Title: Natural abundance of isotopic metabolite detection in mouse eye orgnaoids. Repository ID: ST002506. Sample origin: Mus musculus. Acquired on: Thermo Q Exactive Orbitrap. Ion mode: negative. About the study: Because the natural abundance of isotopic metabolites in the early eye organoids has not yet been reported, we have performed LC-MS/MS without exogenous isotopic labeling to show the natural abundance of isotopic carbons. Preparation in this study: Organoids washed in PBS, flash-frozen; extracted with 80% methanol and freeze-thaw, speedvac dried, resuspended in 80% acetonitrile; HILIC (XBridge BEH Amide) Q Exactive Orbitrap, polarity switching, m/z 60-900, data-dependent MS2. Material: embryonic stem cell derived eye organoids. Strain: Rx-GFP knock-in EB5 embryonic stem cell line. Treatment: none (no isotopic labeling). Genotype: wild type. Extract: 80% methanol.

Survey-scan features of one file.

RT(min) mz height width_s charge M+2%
10.25 193.0353 8.8e4 18 - -
10.25 256.0857 7.7e4 26 - -
10.25 171.1026 6.4e4 52 - -
10.25 155.0463 5.5e4 20 - -
10.28 88.9359 5.2e5 47 - -
10.28 130.0832 1.8e5 10 - -
10.28 216.0359 1.8e5 20 - -
10.28 116.0628 1.8e5 16 - -
10.28 171.0774 1.2e5 28 - -
10.28 101.0613 9.3e4 153 - -
10.28 92.1278 7.5e4 54 - -
10.31 89.1132 6.4e5 33 - -
10.31 303.0599 5.1e5 15 - -
10.31 130.0828 2.2e5 54 - -
10.31 110.9852 1.0e5 20 - -
10.31 265.1409 9.8e4 8 - -
10.31 187.0128 8.8e4 11 - -
10.31 287.0861 6.8e4 8 - -
10.31 130.0957 5.1e4 10 - -
10.33 133.0086 6.5e5 8 - -
10.33 133.0064 2.3e5 10 - -
10.33 231.0984 1.9e5 13 - -
10.33 121.0406 8.2e4 57 - -
10.33 88.0045 5.3e4 51 - -
10.36 132.9726 4.1e5 10 - -
10.36 146.0390 3.9e5 8 - -
10.36 89.0147 3.6e5 15 - -
10.36 133.0549 3.6e5 11 - -
10.36 146.0249 1.2e5 8 - -
10.36 136.0511 8.9e4 8 - -
10.36 188.9514 7.5e4 29 - -
10.36 159.1027 5.9e4 21 - -
10.36 394.9674 4.8e4 13 - -
10.39 133.0184 7.2e5 10 - -
10.39 133.0093 6.9e5 13 - -
10.39 146.0392 6.8e5 13 - -
10.39 133.0209 2.9e5 13 - -
10.39 146.2314 2.6e5 15 - -
10.39 133.1756 2.6e5 13 - -
10.39 529.0411 2.5e5 15 - -
